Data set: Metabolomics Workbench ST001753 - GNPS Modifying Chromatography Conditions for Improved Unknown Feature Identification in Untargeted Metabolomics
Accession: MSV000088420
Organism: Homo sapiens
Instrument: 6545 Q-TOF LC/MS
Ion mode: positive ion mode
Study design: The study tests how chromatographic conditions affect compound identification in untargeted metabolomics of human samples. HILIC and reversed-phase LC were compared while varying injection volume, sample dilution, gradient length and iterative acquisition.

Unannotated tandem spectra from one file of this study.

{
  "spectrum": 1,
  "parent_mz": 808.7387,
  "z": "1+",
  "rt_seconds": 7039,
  "ions": [[163.144,14],[184.072,100],[226.959,20],[303.236,22],[521.457,8],[625.521,33],[749.503,50],[750.522,9],[782.546,21],[808.731,57]]
}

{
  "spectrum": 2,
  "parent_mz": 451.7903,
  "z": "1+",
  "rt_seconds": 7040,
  "ions": [[72.088,71],[81.071,60],[90.976,68],[100.109,43],[283.834,50],[316.797,100],[377.789,73],[391.246,62],[406.780,37],[433.334,43]]
}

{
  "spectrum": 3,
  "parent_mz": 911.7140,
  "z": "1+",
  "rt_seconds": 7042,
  "ions": [[60.082,24],[134.096,5],[136.045,14],[283.017,7],[284.019,6],[301.220,5],[465.335,4],[862.672,4],[894.736,8],[911.709,100]]
}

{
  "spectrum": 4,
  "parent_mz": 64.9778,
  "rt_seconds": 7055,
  "ions": [[64.928,100]]
}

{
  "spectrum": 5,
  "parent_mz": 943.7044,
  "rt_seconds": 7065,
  "ions": [[90.090,7],[100.111,7],[227.180,5],[237.156,7],[311.235,6],[323.231,6],[599.496,29],[647.498,7],[875.705,100],[876.711,38]]
}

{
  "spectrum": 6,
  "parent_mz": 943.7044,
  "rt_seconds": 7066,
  "ions": [[46.066,7],[90.090,15],[293.220,6],[337.273,5],[533.360,8],[599.500,24],[647.501,15],[875.706,100],[876.712,27],[927.729,5]]
}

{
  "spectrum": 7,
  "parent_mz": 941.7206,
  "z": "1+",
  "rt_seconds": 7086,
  "ions": [[46.067,71],[88.111,100],[90.093,46],[294.934,28],[462.202,25],[572.036,20],[572.395,44],[628.858,17],[805.550,19],[941.712,97]]
}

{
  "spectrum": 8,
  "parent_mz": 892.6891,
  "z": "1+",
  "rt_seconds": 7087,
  "ions": [[364.217,1],[463.342,1],[577.496,1],[611.458,1],[619.532,1],[772.556,1],[808.584,2],[815.146,1],[815.650,1],[892.686,100]]
}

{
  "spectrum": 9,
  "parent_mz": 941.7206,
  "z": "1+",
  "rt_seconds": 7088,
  "ions": [[88.075,95],[88.110,100],[89.116,64],[100.110,52],[226.953,47],[430.371,79],[446.897,43],[512.271,60],[779.784,43],[925.797,46]]
}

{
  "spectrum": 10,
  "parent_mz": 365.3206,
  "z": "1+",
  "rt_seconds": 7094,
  "ions": [[90.979,36],[107.083,83],[115.960,51],[199.148,97],[201.855,32],[226.216,77],[257.230,100],[275.791,42],[283.133,60],[333.198,41]]
}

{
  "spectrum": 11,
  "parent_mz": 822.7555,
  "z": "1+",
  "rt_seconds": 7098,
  "ions": [[46.066,100],[251.119,9],[282.276,13],[414.864,9],[522.457,11],[523.459,16],[551.495,6],[576.512,8],[577.515,10],[697.007,5]]
}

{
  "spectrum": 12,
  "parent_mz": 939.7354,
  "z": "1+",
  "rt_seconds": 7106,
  "ions": [[86.095,75],[88.112,100],[200.948,33],[226.944,18],[365.147,20],[430.902,24],[490.364,29],[627.539,19],[659.584,35],[825.761,24]]
}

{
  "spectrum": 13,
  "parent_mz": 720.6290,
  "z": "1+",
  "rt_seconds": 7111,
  "ions": [[81.069,11],[135.113,6],[149.129,7],[165.161,9],[231.209,6],[243.208,12],[285.220,6],[369.350,100],[370.353,18],[380.946,7]]
}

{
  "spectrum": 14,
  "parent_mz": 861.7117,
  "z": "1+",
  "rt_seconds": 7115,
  "ions": [[46.066,68],[184.070,82],[243.134,56],[308.968,63],[359.163,78],[559.502,61],[563.487,50],[622.462,44],[769.556,100],[797.085,41]]
}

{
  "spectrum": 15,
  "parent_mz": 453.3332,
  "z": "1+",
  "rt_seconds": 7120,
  "ions": [[187.035,100],[188.039,5],[273.792,9],[289.790,6],[305.977,3],[318.789,26],[343.821,3],[363.789,12],[408.785,16],[453.332,28]]
}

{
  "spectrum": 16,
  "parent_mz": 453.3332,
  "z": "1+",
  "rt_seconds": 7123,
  "ions": [[64.976,7],[90.976,8],[168.933,5],[187.035,100],[273.789,6],[289.785,6],[318.792,26],[363.789,19],[408.791,8],[453.327,21]]
}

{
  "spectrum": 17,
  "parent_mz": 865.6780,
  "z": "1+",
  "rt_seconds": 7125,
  "ions": [[46.064,5],[90.975,6],[513.009,5],[578.516,14],[586.365,5],[605.557,3],[703.532,3],[806.564,6],[849.749,6],[865.686,100]]
}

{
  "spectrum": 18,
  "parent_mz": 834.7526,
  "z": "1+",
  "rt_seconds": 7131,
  "ions": [[184.075,64],[261.222,19],[300.261,35],[427.864,21],[547.466,47],[552.820,16],[561.467,56],[577.499,19],[732.785,21],[834.755,100]]
}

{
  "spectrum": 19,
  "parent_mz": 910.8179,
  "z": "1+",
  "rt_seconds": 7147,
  "ions": [[46.066,23],[247.235,10],[264.266,55],[283.013,22],[562.742,12],[612.609,30],[650.513,22],[706.786,11],[892.846,100],[893.846,34]]
}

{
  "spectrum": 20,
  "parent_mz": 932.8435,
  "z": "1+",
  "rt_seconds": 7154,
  "ions": [[46.066,19],[130.158,11],[582.869,9],[604.550,5],[662.410,14],[812.807,7],[831.542,5],[864.714,17],[875.697,6],[932.835,100]]
}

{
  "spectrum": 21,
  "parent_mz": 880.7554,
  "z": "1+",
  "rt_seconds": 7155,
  "ions": [[472.900,49],[540.880,32],[573.484,36],[595.136,38],[597.490,22],[603.532,100],[608.827,23],[629.357,24],[677.860,27],[810.598,26]]
}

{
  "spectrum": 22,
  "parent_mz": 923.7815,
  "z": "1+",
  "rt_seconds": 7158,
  "ions": [[46.066,100],[71.062,12],[121.050,9],[193.156,8],[204.180,10],[226.950,11],[320.263,12],[380.863,6],[600.497,9],[626.497,9]]
}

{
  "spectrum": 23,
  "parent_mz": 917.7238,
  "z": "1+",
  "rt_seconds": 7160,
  "ions": [[114.065,10],[554.309,11],[603.539,15],[606.545,12],[618.511,28],[645.854,15],[702.859,13],[796.029,36],[849.698,19],[917.710,100]]
}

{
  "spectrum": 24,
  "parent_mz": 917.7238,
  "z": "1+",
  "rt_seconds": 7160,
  "ions": [[46.066,33],[184.167,16],[375.312,14],[565.871,16],[568.328,13],[605.535,22],[606.548,19],[782.478,17],[849.665,15],[917.713,100]]
}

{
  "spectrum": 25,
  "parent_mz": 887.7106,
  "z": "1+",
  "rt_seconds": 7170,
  "ions": [[46.066,11],[47.062,8],[57.069,8],[84.061,3],[210.054,3],[384.200,4],[583.478,6],[616.823,3],[627.536,3],[887.709,100]]
}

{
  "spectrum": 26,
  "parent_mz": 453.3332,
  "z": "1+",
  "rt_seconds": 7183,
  "ions": [[109.102,11],[172.858,6],[187.035,100],[285.144,6],[318.789,15],[319.802,8],[363.790,9],[408.747,5],[408.789,28],[453.333,21]]
}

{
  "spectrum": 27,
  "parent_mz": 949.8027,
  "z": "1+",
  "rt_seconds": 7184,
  "ions": [[46.066,100],[47.070,2],[177.161,4],[494.389,4],[604.535,5],[645.487,6],[647.498,5],[667.462,2],[693.482,2],[947.863,2]]
}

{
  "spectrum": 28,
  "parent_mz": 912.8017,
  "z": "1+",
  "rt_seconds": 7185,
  "ions": [[60.062,13],[60.081,100],[294.938,4],[324.993,2],[613.471,6],[618.530,3],[776.703,4],[894.840,3],[895.722,5],[896.082,6]]
}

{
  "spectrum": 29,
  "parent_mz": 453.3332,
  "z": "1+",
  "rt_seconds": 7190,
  "ions": [[90.977,6],[187.035,100],[207.078,7],[273.791,11],[274.799,6],[318.791,20],[363.787,22],[379.786,7],[408.786,19],[453.332,28]]
}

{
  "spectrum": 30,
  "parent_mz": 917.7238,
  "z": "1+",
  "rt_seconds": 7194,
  "ions": [[90.979,10],[253.945,68],[337.275,47],[430.906,11],[595.451,15],[604.528,15],[700.335,12],[852.714,13],[885.569,14],[917.711,100]]
}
